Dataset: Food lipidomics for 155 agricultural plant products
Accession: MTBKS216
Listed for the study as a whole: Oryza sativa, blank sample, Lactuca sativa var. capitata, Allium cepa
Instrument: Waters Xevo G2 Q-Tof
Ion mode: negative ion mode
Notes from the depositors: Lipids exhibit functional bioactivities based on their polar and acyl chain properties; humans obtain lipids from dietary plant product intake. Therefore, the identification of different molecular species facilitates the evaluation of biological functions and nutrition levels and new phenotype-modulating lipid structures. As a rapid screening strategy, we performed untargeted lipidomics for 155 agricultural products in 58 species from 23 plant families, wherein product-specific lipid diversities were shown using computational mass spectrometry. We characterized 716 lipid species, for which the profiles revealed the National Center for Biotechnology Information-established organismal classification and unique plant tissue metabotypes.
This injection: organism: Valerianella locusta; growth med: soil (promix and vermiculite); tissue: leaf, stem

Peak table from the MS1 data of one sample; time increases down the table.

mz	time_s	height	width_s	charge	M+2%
545.265	26	2.0e2	3	-	-
214.150	26	5.2e2	2	-	-
211.133	26	4.2e2	2	-	-
341.045	26	3.6e2	2	-	-
639.208	26	5.7e2	3	-	-
137.010	26	3.8e2	2	-	-
577.279	27	6.0e2	2	-	-
159.027	27	4.3e2	2	-	-
107.023	27	2.0e2	2	-	-
516.127	27	3.3e2	4	-	-
603.275	27	2.3e2	2	-	-
210.951	28	6.7e2	2	-	-
513.094	28	6.4e2	2	-	-
355.097	28	2.0e2	2	-	-
221.843	28	4.6e2	1	-	-
531.287	28	4.4e2	1	-	-
477.949	28	4.4e2	3	-	-
134.986	28	2.8e2	2	-	-
557.266	28	2.6e2	2	-	-
352.085	28	2.9e2	3	-	-
324.720	28	2.7e2	4	-	-
638.221	28	2.6e2	3	-	-
148.048	29	3.2e2	2	-	-
511.083	29	3.0e2	3	-	-
142.886	29	2.5e2	2	-	-
137.004	29	1.9e2	2	-	-
635.200	29	3.9e2	2	-	-
499.129	29	3.9e2	5	-	-
211.134	29	3.9e2	4	-	-
799.241	29	2.1e2	4	-	-
144.922	29	1.8e2	2	-	-
514.102	30	4.0e2	1	-	-
354.088	30	8.7e2	5	-	-
559.272	30	5.0e2	2	-	-
144.881	30	4.2e2	1	-	-
206.972	30	3.0e2	5	-	-
337.093	31	4.3e2	2	-	-
256.956	31	2.7e2	2	-	-
219.844	31	6.2e2	3	-	-
178.976	31	5.5e2	4	-	-
635.211	31	5.3e2	2	-	-
159.030	31	3.5e2	2	-	-
477.957	31	3.5e2	3	-	-
798.242	31	5.9e2	1	-	-
320.721	31	3.2e2	4	-	-
479.955	32	4.6e2	3	-	-
162.841	32	2.8e2	1	-	-
513.272	32	2.4e2	5	-	-
174.950	32	2.0e2	2	-	-
479.945	32	2.4e2	2	-	-
281.171	33	3.8e2	7	-	-
355.090	33	2.5e2	2	-	-
354.096	33	8.0e2	2	-	-
219.847	33	7.7e2	6	-	-
261.890	33	2.7e2	2	-	-
263.167	33	6.3e2	3	-	-
239.064	33	2.6e2	2	-	-
252.998	33	2.8e2	2	-	-
559.280	33	2.1e2	3	-	-
637.216	34	3.7e2	2	-	-
182.838	34	1.8e2	4	-	-
158.975	34	3.1e2	2	-	-
322.717	34	4.4e2	6	-	-
106.043	34	2.3e2	2	-	-
499.126	35	4.3e2	1	-	-
255.822	35	5.1e2	2	-	-
134.864	35	4.4e2	2	-	-
261.894	35	3.1e2	4	-	-
264.162	35	1.8e2	2	-	-
513.099	36	5.2e2	2	-	-
797.263	36	2.7e2	2	1	-
515.122	36	6.9e2	5	-	-
320.717	36	3.7e2	7	-	-
354.089	36	4.4e2	1	-	-
219.847	36	9.0e2	3	-	-
210.950	36	6.8e2	7	-	-
144.879	36	4.3e2	1	-	-
477.949	36	4.1e2	2	-	-
263.164	37	8.4e2	3	-	-
352.071	37	3.2e2	2	-	-
142.883	37	4.6e2	1	-	-
132.869	37	3.8e2	5	-	-
295.043	37	2.5e2	3	-	-
158.977	38	4.2e2	5	-	-
257.819	38	3.0e2	2	-	-
337.096	38	1.8e2	3	-	-
263.884	38	3.5e2	2	-	-
515.128	39	5.5e2	2	-	-
137.012	39	2.3e2	2	-	-
182.956	39	1.8e2	2	-	-
144.921	39	4.1e2	2	-	-
106.040	39	2.3e2	1	-	-
144.885	39	2.3e2	3	-	-
206.974	40	3.8e2	2	-	-
178.974	40	3.1e2	2	-	-
169.839	40	1.8e2	3	-	-
137.008	40	3.2e2	1	-	-
322.712	41	6.0e2	2	-	-
219.845	42	8.0e2	4	-	-
206.975	42	4.4e2	2	-	-
160.840	42	4.2e2	1	-	-
341.054	42	3.1e2	3	-	-
255.822	42	2.8e2	4	-	-
132.871	42	2.6e2	2	-	-
299.098	42	2.5e2	1	-	-
109.041	42	8.8e2	1	-	-
197.809	42	4.0e2	3	-	-
178.979	42	3.2e2	3	-	-
257.816	42	2.6e2	3	-	-
162.844	43	2.3e2	2	-	-
180.843	43	7.8e2	4	-	-
137.009	43	6.3e2	2	-	-
206.970	43	4.8e2	1	-	-
255.826	43	2.6e2	2	-	-
324.715	43	2.1e2	2	-	-
797.256	43	2.0e2	2	-	-
263.888	43	3.0e2	3	-	-
293.176	44	7.9e2	4	-	-
297.079	44	6.9e2	7	-	-
515.122	44	4.6e2	4	-	-
253.000	44	2.9e2	4	-	-
174.953	44	2.5e2	3	-	-
107.025	44	2.1e2	1	-	-
514.110	44	2.0e2	3	-	-
257.821	44	4.1e2	2	-	-
341.045	44	2.7e2	1	-	-
195.815	44	2.7e2	3	-	-
142.884	44	2.5e2	2	-	-
191.056	45	8.4e2	5	-	-
320.720	45	4.6e2	7	-	-
265.182	45	3.5e2	1	-	-
314.112	45	6.9e2	6	-	-
210.953	45	6.2e2	6	-	-
178.976	45	2.6e2	2	-	-
206.973	45	4.8e2	4	-	-
134.987	45	2.6e2	2	-	-
515.128	46	5.0e2	3	-	-
255.821	46	6.0e2	2	-	-
236.105	46	3.2e2	2	-	-
221.843	46	7.5e2	7	-	-
197.807	46	3.3e2	4	-	-
199.809	46	1.8e2	2	-	-
303.938	46	4.1e2	1	-	-
158.980	46	4.1e2	2	-	-
320.713	46	2.6e2	2	-	-
637.228	46	2.0e2	2	-	-
295.046	47	2.6e2	2	-	-
132.868	47	4.4e2	3	-	-
310.217	47	4.3e2	2	-	-
314.111	47	3.8e2	2	-	-
499.126	48	2.1e2	2	-	-
276.737	48	2.0e2	2	-	-
318.717	48	5.0e2	2	-	-
158.975	48	3.6e2	7	-	-
206.970	48	5.8e2	1	-	-
137.012	48	2.7e2	4	-	-
354.092	48	4.3e2	2	-	-
341.047	48	3.3e2	3	-	-
136.862	48	2.6e2	2	-	-
257.820	49	3.9e2	2	-	-
255.824	49	3.8e2	3	-	-
134.864	49	4.6e2	1	-	-
144.880	49	2.7e2	4	-	-
322.714	50	3.8e2	4	-	-
354.097	50	2.4e2	3	-	-
515.118	50	5.7e2	6	-	-
292.202	50	5.3e2	2	-	-
174.956	51	2.9e2	3	-	-
195.813	51	2.7e2	3	-	-
353.089	51	8.7e2	6	-	-
221.844	51	6.4e2	2	-	-
310.211	51	5.1e2	2	-	-
320.716	51	6.2e2	2	-	-
109.037	51	5.9e2	2	-	-
513.109	51	3.6e2	3	-	-
134.867	52	3.7e2	2	-	-
292.204	52	5.5e2	2	-	-
239.066	53	5.9e2	3	-	-
322.719	53	4.6e2	2	-	-
142.882	53	2.8e2	2	-	-
206.973	53	5.0e2	5	-	-
257.821	53	4.1e2	6	-	-
276.742	54	2.2e2	1	-	-
320.721	54	4.9e2	2	-	-
305.931	54	2.4e2	1	-	-
132.869	55	3.5e2	2	-	-
144.884	55	2.1e2	2	-	-
292.199	55	6.0e2	4	-	-
160.843	55	2.4e2	3	-	-
106.042	55	2.0e2	4	-	-
292.204	55	6.7e2	3	-	-
195.814	56	3.3e2	2	-	-
174.954	56	2.2e2	1	-	-
515.124	56	5.5e2	2	-	-
197.807	56	6.0e2	5	-	-
351.073	56	5.2e2	13	-	-
221.844	56	7.5e2	3	-	-
142.884	56	2.3e2	3	-	-
123.056	57	1.8e2	7	-	-
134.871	57	4.0e2	2	-	-
